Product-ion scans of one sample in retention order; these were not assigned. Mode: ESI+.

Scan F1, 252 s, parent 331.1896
	109.045:100
	110.050:83
	119.003:40
	122.974:55
	135.057:45
	149.077:86
	150.938:44
	165.037:40
	172.936:56
	183.064:41
	184.106:39
	201.045:48
	203.068:47
	204.068:58
	208.955:36
	231.070:37
	234.946:36
	242.927:56
	255.163:33
	260.918:45
	284.190:41
	313.187:45

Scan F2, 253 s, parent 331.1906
	52.999:9
	62.927:10
	103.055:9
	109.044:100
	110.050:13
	131.101:11
	133.047:11
	146.049:10
	147.061:10
	148.062:9
	149.076:27
	174.087:10
	183.061:14
	202.061:10
	203.066:42
	204.071:11
	223.139:13
	235.157:11
	253.189:10
	279.745:9
	288.153:16
	327.132:10

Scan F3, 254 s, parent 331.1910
	57.948:17
	103.057:17
	109.044:100
	110.051:18
	123.060:36
	146.063:13
	149.078:21
	154.013:16
	180.115:20
	183.052:17
	191.121:15
	201.045:18
	202.121:14
	203.066:40
	217.080:23
	218.078:14
	220.933:18
	231.112:17
	242.152:19
	288.157:15
	326.974:18
	328.253:15

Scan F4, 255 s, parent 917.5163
	207.952:24
	214.092:26
	215.096:26
	229.918:22
	299.926:31
	320.914:23
	321.922:26
	325.162:31
	341.937:29
	368.923:27
	424.209:23
	453.946:28
	515.984:25
	543.945:34
	545.934:29
	565.958:37
	605.152:29
	657.974:28
	677.973:100
	789.983:83
	852.574:28
	858.057:28

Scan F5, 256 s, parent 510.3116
	108.119:16
	119.014:100
	120.021:18
	133.105:23
	135.081:19
	149.100:20
	155.956:19
	163.113:21
	165.127:18
	168.086:19
	172.086:17
	173.130:16
	189.167:17
	208.102:75
	210.104:16
	213.177:22
	276.000:17
	276.121:18
	285.228:17
	296.179:17
	349.200:19
	425.810:21

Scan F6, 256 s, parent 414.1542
	109.010:40
	123.056:47
	135.085:43
	150.042:48
	178.035:100
	179.088:58
	191.049:45
	192.911:36
	193.138:41
	198.042:41
	201.101:32
	229.144:47
	238.121:44
	259.063:42
	263.080:27
	267.951:30
	284.160:34
	293.125:49
	301.143:39
	320.859:33
	336.063:47
	346.227:38

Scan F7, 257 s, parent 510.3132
	109.112:28
	111.084:18
	119.017:100
	120.017:21
	163.102:24
	173.103:18
	175.144:19
	177.117:20
	185.126:19
	186.173:25
	208.099:86
	209.103:22
	211.151:19
	226.928:23
	253.161:24
	293.118:27
	341.128:22
	343.894:23
	348.226:18
	368.197:24
	385.260:19
	469.052:20

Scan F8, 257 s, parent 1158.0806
	135.002:14
	136.942:13
	212.121:9
	231.748:13
	237.111:100
	238.107:20
	239.092:14
	239.114:12
	359.175:9
	703.704:11
	762.970:13
	773.656:8
	853.708:10
	860.730:11
	868.297:9
	910.305:11
	932.083:9
	943.968:11
	944.032:9
	950.739:9
	990.197:10
	1135.240:12

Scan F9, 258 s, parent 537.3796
	175.983:53
	236.168:51
	237.113:100
	284.849:28
	292.154:37
	297.053:40
	298.204:50
	299.139:40
	300.162:33
	304.964:37
	320.916:50
	338.233:42
	373.933:47
	379.906:47
	406.488:48
	419.068:37
	436.218:53
	447.898:37
	451.088:35
	467.140:42
	479.293:35
	537.387:34

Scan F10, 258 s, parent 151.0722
	106.067:67
	107.070:100
	134.941:85
	146.283:12

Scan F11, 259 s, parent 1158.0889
	135.015:21
	213.171:14
	233.147:17
	236.817:15
	237.109:100
	238.110:26
	239.091:29
	239.151:19
	241.064:19
	255.116:15
	261.105:17
	277.089:21
	650.021:14
	667.281:14
	709.354:19
	825.318:18
	943.959:18
	944.002:29
	945.334:21
	955.304:19
	990.541:17
	1020.933:15

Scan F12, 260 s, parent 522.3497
	53.072:22
	80.926:15
	101.889:20
	102.128:17
	119.014:77
	147.087:17
	173.143:23
	220.135:100
	221.137:40
	252.917:15
	280.902:21
	283.148:17
	311.203:19
	317.080:20
	330.948:27
	348.861:20
	386.475:24
	395.476:21
	441.296:25
	475.283:17
	507.918:17
	522.355:33

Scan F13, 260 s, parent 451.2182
	110.044:19
	141.105:20
	142.036:21
	142.998:13
	170.939:13
	203.065:12
	211.246:15
	229.252:14
	236.134:17
	236.159:16
	237.111:100
	237.166:13
	238.111:14
	239.162:18
	285.073:21
	290.910:12
	323.220:19
	335.147:15
	350.212:15
	368.877:13
	373.033:15
	378.922:12

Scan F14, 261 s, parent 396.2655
	117.027:60
	140.083:62
	154.061:100
	155.049:71
	156.097:46
	175.951:56
	182.060:51
	184.101:48
	184.203:58
	185.020:55
	195.069:51
	223.098:51
	232.922:46
	242.127:76
	282.214:68
	298.172:54
	310.242:46
	313.218:55
	324.226:65
	325.819:46
	338.232:62
	342.408:57

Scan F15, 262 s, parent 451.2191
	127.089:56
	130.953:37
	173.180:43
	186.909:41
	189.002:41
	192.866:32
	201.113:51
	212.002:60
	213.869:56
	216.131:33
	223.895:44
	237.108:94
	237.147:37
	238.108:100
	252.117:33
	261.111:52
	276.976:46
	287.120:32
	323.181:38
	328.188:41
	337.860:58
	398.192:42

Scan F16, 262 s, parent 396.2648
	97.865:57
	121.937:79
	133.064:60
	136.074:92
	183.095:55
	184.210:100
	195.059:70
	198.053:58
	199.929:64
	217.127:68
	230.045:85
	241.156:45
	251.167:53
	252.047:64
	279.921:72
	296.144:49
	328.235:53
	355.904:74
	358.142:62
	375.844:57
	394.242:75
	394.317:26

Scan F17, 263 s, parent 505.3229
	143.072:58
	155.069:53
	174.997:71
	184.136:100
	235.081:39
	243.852:39
	263.267:45
	276.165:55
	282.174:45
	284.876:47
	300.197:42
	331.206:77
	338.896:39
	352.312:56
	363.192:45
	412.412:47
	414.869:52
	426.820:59
	428.833:50
	430.860:41
	449.061:48
	503.174:55

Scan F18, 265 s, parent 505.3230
	104.023:100
	142.031:75
	221.872:75
	230.196:70
	239.182:91
	259.948:81
	280.212:79
	285.857:75
	287.856:88
	293.186:77
	301.208:67
	304.877:77
	315.958:68
	329.205:75
	350.879:74
	373.879:74
	391.414:68
	392.793:68
	405.209:72
	413.792:100
	462.116:70
	490.090:88

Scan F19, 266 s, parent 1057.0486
	133.984:37
	135.847:49
	136.070:72
	137.077:31
	290.174:49
	381.763:37
	604.751:31
	631.151:46
	670.014:41
	715.266:32
	717.642:37
	759.768:36
	789.252:58
	790.186:46
	795.285:33
	839.012:40
	854.348:40
	862.266:31
	872.037:32
	923.226:36
	943.975:100
	1031.626:38

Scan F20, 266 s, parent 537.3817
	114.886:55
	128.947:31
	161.937:30
	171.012:43
	213.046:49
	250.180:28
	254.982:25
	260.128:31
	327.885:29
	330.141:34
	338.248:42
	342.242:34
	376.188:40
	376.751:25
	393.890:58
	404.844:24
	406.765:28
	417.281:28
	421.994:39
	422.845:40
	525.937:39
	537.385:100

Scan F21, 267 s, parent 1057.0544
	136.072:40
	137.077:37
	154.079:33
	431.161:35
	448.218:35
	501.150:31
	537.373:44
	537.447:32
	538.408:31
	611.780:34
	613.559:35
	639.413:43
	727.798:42
	734.628:34
	769.968:31
	795.920:40
	879.748:39
	941.116:49
	943.989:100
	944.994:35
	945.989:41
	949.935:44

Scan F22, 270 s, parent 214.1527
	71.969:11
	93.986:18
	94.043:16
	124.091:12
	126.008:17
	129.081:17
	134.897:11
	135.025:10
	142.074:18
	143.076:12
	155.059:14
	156.082:44
	157.083:14
	158.088:12
	168.143:10
	169.091:15
	170.091:18
	171.105:100
	172.116:20
	174.092:13
	183.090:14
	184.113:16

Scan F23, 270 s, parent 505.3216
	152.035:21
	154.094:38
	177.846:35
	191.063:28
	192.107:34
	199.077:39
	209.154:32
	241.740:39
	263.064:29
	268.851:30
	296.172:21
	301.149:21
	302.854:22
	320.809:30
	368.877:32
	375.146:33
	389.840:36
	394.831:29
	424.217:27
	462.822:23
	501.363:26
	503.307:100

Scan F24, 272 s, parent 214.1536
	97.961:16
	104.925:32
	128.061:23
	129.065:26
	134.941:20
	143.077:6
	144.093:24
	154.065:29
	156.086:42
	159.015:23
	170.098:29
	170.118:24
	171.104:100
	172.106:23
	182.917:19
	183.079:18
	184.112:25
	197.091:34

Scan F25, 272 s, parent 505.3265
	91.053:39
	143.847:32
	158.930:38
	167.014:31
	179.835:34
	180.128:53
	203.034:40
	295.084:35
	297.063:30
	301.211:33
	332.878:42
	334.896:31
	358.982:36
	376.918:38
	415.802:47
	437.858:40
	447.830:63
	478.761:32
	485.917:30
	498.275:51
	503.322:38
	505.333:100

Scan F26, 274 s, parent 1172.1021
	96.896:12
	239.092:8
	249.140:8
	250.193:12
	251.123:100
	251.183:11
	252.130:9
	253.126:8
	481.059:8
	482.803:12
	537.387:8
	605.500:11
	620.005:8
	716.038:11
	743.095:9
	772.074:11
	828.850:9
	881.194:13
	903.520:9
	943.983:33
	945.009:20
	960.997:10

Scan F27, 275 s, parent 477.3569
	98.103:11
	144.928:10
	163.866:7
	174.045:8
	222.940:8
	247.001:9
	249.932:8
	250.177:100
	251.125:34
	251.183:14
	251.249:9
	253.057:9
	312.880:7
	324.219:11
	361.173:8
	378.953:7
	391.807:8
	420.218:9
	432.079:7
	461.175:7
	467.729:8
	475.305:7

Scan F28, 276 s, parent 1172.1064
	134.999:11
	171.155:9
	213.817:16
	237.847:14
	250.172:12
	251.124:100
	251.179:11
	252.132:36
	253.098:9
	295.234:9
	359.231:13
	385.908:12
	423.201:9
	731.308:11
	788.687:10
	795.762:9
	826.788:13
	855.232:10
	882.086:10
	944.000:16
	945.002:12
	959.985:11

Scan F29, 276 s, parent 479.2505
	65.904:7
	114.093:10
	202.122:13
	206.045:7
	211.075:7
	216.122:8
	222.949:9
	224.166:10
	249.083:9
	250.177:100
	251.123:44
	251.180:26
	252.041:11
	252.125:11
	253.041:8
	265.176:8
	289.080:7
	302.162:7
	311.270:8
	432.290:7
	465.261:7
	479.245:8

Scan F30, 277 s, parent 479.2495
	48.954:5
	69.922:5
	110.023:5
	118.086:5
	137.037:6
	199.144:5
	228.105:6
	240.915:5
	243.070:5
	245.075:6
	249.133:5
	249.155:5
	250.178:100
	251.091:5
	251.126:54
	251.182:12
	252.134:5
	252.191:5
	253.136:5
	290.025:7
	291.196:5
	372.940:5

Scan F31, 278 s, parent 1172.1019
	74.939:8
	87.899:9
	88.927:9
	107.964:8
	129.941:17
	160.031:9
	245.194:7
	250.170:19
	251.126:100
	252.131:47
	253.123:13
	434.985:11
	564.808:8
	585.731:9
	621.989:9
	623.062:9
	698.770:9
	723.900:10
	811.431:11
	854.930:8
	943.992:9
	1109.448:8

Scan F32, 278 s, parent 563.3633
	102.070:75
	154.985:65
	159.163:100
	215.123:60
	241.932:70
	259.871:87
	261.073:65
	297.108:65
	311.179:81
	331.210:71
	361.215:67
	379.008:73
	398.216:68
	401.907:68
	429.217:75
	461.175:78
	510.362:84
	524.811:79
	533.188:62
	543.978:68
	553.162:76
	556.772:57

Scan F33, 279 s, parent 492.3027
	92.893:37
	105.940:37
	119.016:72
	132.988:38
	145.097:61
	147.080:64
	147.115:39
	149.097:41
	153.125:39
	161.098:38
	175.121:42
	192.106:100
	193.113:55
	238.182:46
	245.191:48
	249.948:46
	250.177:59
	266.189:72
	268.188:75
	268.284:40
	317.042:39
	478.300:39

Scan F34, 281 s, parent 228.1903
	63.080:15
	74.059:15
	75.080:19
	94.936:16
	95.077:18
	97.104:19
	107.085:27
	115.959:16
	119.086:16
	137.854:15
	142.910:18
	156.078:32
	156.107:20
	158.099:19
	163.051:20
	165.121:19
	171.102:100
	173.082:19
	178.104:16
	184.109:24
	185.123:15
	226.157:29

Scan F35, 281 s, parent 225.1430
	97.983:27
	107.085:29
	109.060:30
	110.102:28
	115.059:26
	121.027:28
	121.066:27
	121.099:29
	131.090:26
	131.950:23
	137.131:23
	147.085:25
	149.098:39
	171.105:76
	177.090:47
	179.915:27
	184.112:43
	195.099:57
	200.946:26
	209.121:28
	209.203:25
	210.124:100

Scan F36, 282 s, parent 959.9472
	120.085:32
	250.172:100
	342.909:44
	530.736:30
	577.900:29
	612.933:50
	636.703:46
	711.927:20
	714.606:21
	749.751:32
	757.268:32
	776.061:47
	776.571:47
	783.052:22
	788.743:34
	789.034:33
	793.950:34
	823.935:31
	857.970:41
	914.026:26
	952.593:41
	955.920:32

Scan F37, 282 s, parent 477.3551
	103.092:12
	109.106:10
	123.116:10
	137.093:10
	172.050:12
	183.057:9
	191.906:10
	221.155:10
	233.150:11
	247.130:13
	247.837:11
	250.176:100
	251.117:10
	251.141:13
	251.179:11
	252.184:9
	271.164:10
	329.057:9
	341.234:9
	378.159:11
	457.340:13
	475.319:10

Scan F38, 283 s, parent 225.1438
	51.941:22
	64.937:26
	98.076:22
	105.070:23
	107.080:22
	109.064:50
	115.056:25
	116.000:23
	116.060:23
	139.042:38
	149.097:53
	154.066:23
	156.080:43
	165.132:23
	167.066:29
	171.100:40
	177.087:86
	182.094:39
	195.103:100
	197.113:24
	210.125:40
	210.940:29

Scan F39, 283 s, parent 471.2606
	97.995:16
	105.080:21
	123.114:17
	148.984:17
	168.133:19
	203.190:17
	226.135:19
	247.132:65
	248.122:28
	250.108:21
	250.176:100
	251.183:30
	281.112:19
	302.848:16
	309.142:16
	325.177:14
	341.238:16
	346.153:16
	355.991:21
	382.857:19
	405.814:15
	421.369:13

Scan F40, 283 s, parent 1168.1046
	135.004:19
	219.097:17
	246.267:18
	247.131:100
	248.134:38
	249.149:16
	250.166:20
	251.129:32
	266.949:24
	305.218:15
	473.728:25
	539.383:16
	560.969:19
	602.644:17
	650.752:15
	673.760:15
	700.076:15
	779.142:21
	851.535:14
	867.400:16
	943.982:30
	983.857:15

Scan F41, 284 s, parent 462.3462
	65.914:39
	102.092:29
	123.116:33
	137.831:32
	206.006:29
	210.114:34
	219.170:68
	220.172:30
	236.160:29
	237.112:34
	249.152:34
	266.182:32
	267.180:32
	288.184:45
	306.208:65
	307.211:33
	337.199:29
	362.266:100
	364.284:35
	388.278:29
	397.173:34
	405.149:43

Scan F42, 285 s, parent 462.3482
	102.090:19
	156.946:21
	163.116:24
	206.995:18
	211.116:18
	213.073:18
	219.174:100
	220.176:36
	246.136:17
	255.898:19
	272.164:19
	304.165:16
	333.172:17
	362.266:41
	363.162:17
	363.274:19
	377.208:17
	379.131:16
	386.824:17
	395.353:21
	442.309:21
	458.171:17

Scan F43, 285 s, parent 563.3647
	114.038:53
	149.095:53
	178.907:100
	209.166:53
	217.162:58
	228.878:53
	230.060:59
	230.967:67
	249.938:56
	260.851:52
	262.084:67
	286.881:52
	334.805:70
	375.027:53
	379.189:63
	392.837:48
	405.313:59
	439.000:87
	472.762:70
	500.998:61
	558.125:50
	561.360:58

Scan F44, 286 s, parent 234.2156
	101.949:40
	107.070:59
	111.074:51
	120.926:21
	122.963:26
	148.108:68
	149.121:73
	152.043:36
	163.072:51
	173.041:51
	174.076:52
	178.910:68
	198.179:48
	200.182:10
	205.084:48
	216.951:100

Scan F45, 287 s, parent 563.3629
	162.059:58
	200.808:92
	202.051:55
	209.125:66
	258.961:52
	285.127:56
	285.178:70
	353.876:58
	364.684:53
	368.801:67
	377.900:84
	395.139:55
	395.480:86
	408.811:62
	411.846:56
	411.883:55
	424.262:66
	459.437:75
	512.301:56
	518.922:56
	558.637:67
	561.350:100

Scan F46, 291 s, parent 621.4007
	139.079:69
	221.155:52
	240.949:62
	252.155:60
	261.205:66
	277.135:81
	300.873:84
	323.872:72
	331.198:53
	358.142:60
	365.883:55
	379.096:100
	393.275:72
	416.164:57
	419.798:53
	432.514:90
	433.835:48
	437.749:67
	512.860:83
	535.921:50
	581.447:57
	619.356:69

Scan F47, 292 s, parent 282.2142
	123.111:58
	130.062:50
	132.087:42
	155.097:59
	156.142:49
	160.966:43
	171.103:42
	175.914:50
	182.098:70
	184.115:54
	196.112:100
	197.120:58
	198.121:51
	200.053:33
	210.128:74
	224.151:60
	229.107:60
	237.145:54
	238.158:34
	239.117:54
	241.914:59
	269.871:34

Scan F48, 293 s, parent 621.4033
	118.000:66
	131.046:53
	172.138:51
	176.096:45
	202.042:58
	245.085:100
	296.923:46
	354.014:46
	425.929:52
	430.715:65
	435.890:45
	444.832:53
	450.855:62
	493.497:47
	506.193:44
	535.990:69
	538.403:48
	557.632:53
	605.628:45
	609.646:49
	610.373:45
	616.358:60

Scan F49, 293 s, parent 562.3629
	193.041:62
	219.097:49
	219.176:100
	255.892:62
	275.953:77
	297.252:58
	304.301:86
	311.246:51
	319.079:65
	340.283:43
	362.070:62
	362.266:46
	363.262:52
	381.791:54
	391.945:60
	395.489:57
	429.217:91
	442.012:69
	442.941:66
	449.538:65
	467.471:66
	544.925:62

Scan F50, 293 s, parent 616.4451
	117.087:84
	118.147:100
	146.018:67
	175.131:86
	252.879:63
	296.906:81
	302.886:58
	326.154:79
	332.115:58
	337.198:68
	353.139:63
	368.961:89
	374.206:65
	381.239:61
	399.914:82
	431.348:68
	457.068:61
	496.983:68
	520.697:74
	554.023:70
	559.122:60
	571.145:81

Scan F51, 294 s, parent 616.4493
	107.968:78
	118.101:78
	150.960:78
	205.012:61
	252.924:72
	268.049:81
	273.160:80
	282.883:67
	316.846:78
	319.182:100
	391.102:69
	395.488:67
	414.290:70
	428.837:63
	432.485:70
	438.857:78
	453.721:74
	460.807:80
	475.817:81
	505.839:65
	511.045:91
	528.341:67

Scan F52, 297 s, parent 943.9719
	147.996:36
	194.990:45
	329.093:50
	393.298:28
	413.666:30
	436.842:29
	443.846:41
	474.815:43
	541.163:23
	557.382:35
	583.329:30
	618.128:30
	638.226:29
	651.773:33
	751.654:32
	761.997:34
	784.707:25
	806.240:52
	810.711:27
	825.827:35
	840.159:40
	943.979:100

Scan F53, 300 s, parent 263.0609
	106.059:100
	117.066:40
	123.056:24
	125.016:40
	131.067:28
	134.944:31
	142.050:46
	157.098:31
	183.022:64
	184.882:50
	188.139:27
	205.018:27
	223.125:47
	229.017:5
	233.120:54

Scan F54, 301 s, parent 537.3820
	129.078:75
	135.933:91
	140.067:68
	198.151:74
	221.146:74
	231.085:65
	248.957:63
	251.022:68
	294.158:71
	295.200:65
	296.885:65
	324.947:100
	330.829:69
	340.882:85
	348.910:71
	360.992:65
	361.900:68
	362.813:60
	428.846:68
	432.485:68
	436.713:65
	535.290:63

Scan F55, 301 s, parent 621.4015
	116.107:36
	140.036:31
	175.033:31
	315.110:43
	321.155:33
	323.224:50
	340.852:45
	362.203:35
	373.840:30
	385.291:30
	389.294:37
	399.854:31
	412.101:32
	434.922:32
	453.051:38
	521.978:27
	537.401:28
	544.804:32
	565.958:27
	576.509:40
	618.504:28
	619.410:100

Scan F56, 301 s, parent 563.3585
	173.077:75
	229.083:63
	291.083:73
	291.151:53
	327.212:62
	332.867:65
	347.187:57
	350.865:63
	359.167:37
	406.830:42
	412.235:73
	415.251:57
	416.229:42
	435.761:60
	455.503:77
	467.058:65
	471.287:65
	490.112:100
	523.398:48
	546.339:77
	549.437:52
	561.361:57

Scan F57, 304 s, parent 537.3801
	95.009:86
	127.074:75
	132.992:73
	134.985:61
	155.077:93
	194.942:75
	202.104:70
	245.147:70
	254.153:79
	272.042:64
	276.919:73
	278.033:71
	300.034:89
	300.200:91
	302.131:75
	311.200:77
	320.125:66
	330.952:79
	371.895:100
	397.037:95
	404.976:79
	520.841:70

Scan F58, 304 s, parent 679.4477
	225.094:10
	348.081:8
	349.200:11
	356.851:9
	360.243:9
	383.963:9
	398.792:9
	436.305:12
	465.819:9
	469.681:9
	483.292:13
	490.918:9
	504.072:9
	504.944:10
	505.190:8
	507.967:10
	555.199:14
	580.794:9
	617.084:9
	666.540:9
	676.375:8
	679.455:100

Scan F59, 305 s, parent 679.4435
	285.117:76
	327.928:58
	373.890:76
	374.091:82
	377.192:73
	399.042:82
	436.863:56
	438.191:60
	438.975:55
	450.889:76
	457.775:100
	480.191:78
	484.326:56
	503.206:78
	527.623:91
	539.970:76
	541.025:60
	597.228:73
	624.523:100
	636.919:60
	642.149:71
	643.981:67

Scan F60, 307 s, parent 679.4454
	156.991:74
	168.965:98
	178.091:77
	204.935:67
	241.749:68
	297.832:100
	313.215:63
	325.155:65
	347.680:67
	358.685:81
	370.875:72
	404.908:65
	436.181:89
	469.069:95
	486.066:84
	492.044:86
	532.329:77
	585.861:68
	594.123:61
	596.138:70
	638.880:93
	665.344:63

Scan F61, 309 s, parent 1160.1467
	108.042:60
	239.163:100
	240.090:39
	240.161:47
	242.152:36
	261.182:38
	410.160:47
	413.031:37
	547.795:40
	618.949:43
	734.687:41
	745.701:35
	804.811:37
	816.064:36
	849.711:35
	850.233:55
	922.796:36
	943.993:63
	946.570:54
	977.653:41
	985.548:36
	1008.228:36

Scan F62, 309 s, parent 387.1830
	67.079:24
	105.069:26
	119.084:26
	151.021:23
	172.107:22
	173.077:19
	175.012:100
	176.022:22
	181.022:20
	215.786:22
	227.054:15
	228.045:26
	244.216:35
	268.169:20
	274.181:22
	275.071:24
	303.176:16
	306.830:20
	316.871:21
	331.126:30
	349.873:20
	372.160:19

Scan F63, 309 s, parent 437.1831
	107.933:100
	136.988:73
	138.088:88
	142.062:81
	160.984:75
	176.012:83
	188.833:75
	196.973:77
	203.985:87
	240.893:77
	241.112:94
	260.118:75
	263.164:73
	279.093:88
	311.895:98
	316.216:92
	353.243:98
	354.217:79
	369.271:85
	376.848:73
	384.732:100
	391.264:88

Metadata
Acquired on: maXis
Preparation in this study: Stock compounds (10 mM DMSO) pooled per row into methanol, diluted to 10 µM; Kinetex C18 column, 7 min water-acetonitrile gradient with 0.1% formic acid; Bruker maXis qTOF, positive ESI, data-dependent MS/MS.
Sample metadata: run type: standard; dose: 10 µM; extract: methanol
Study: NIH Pharmacologically Active Library
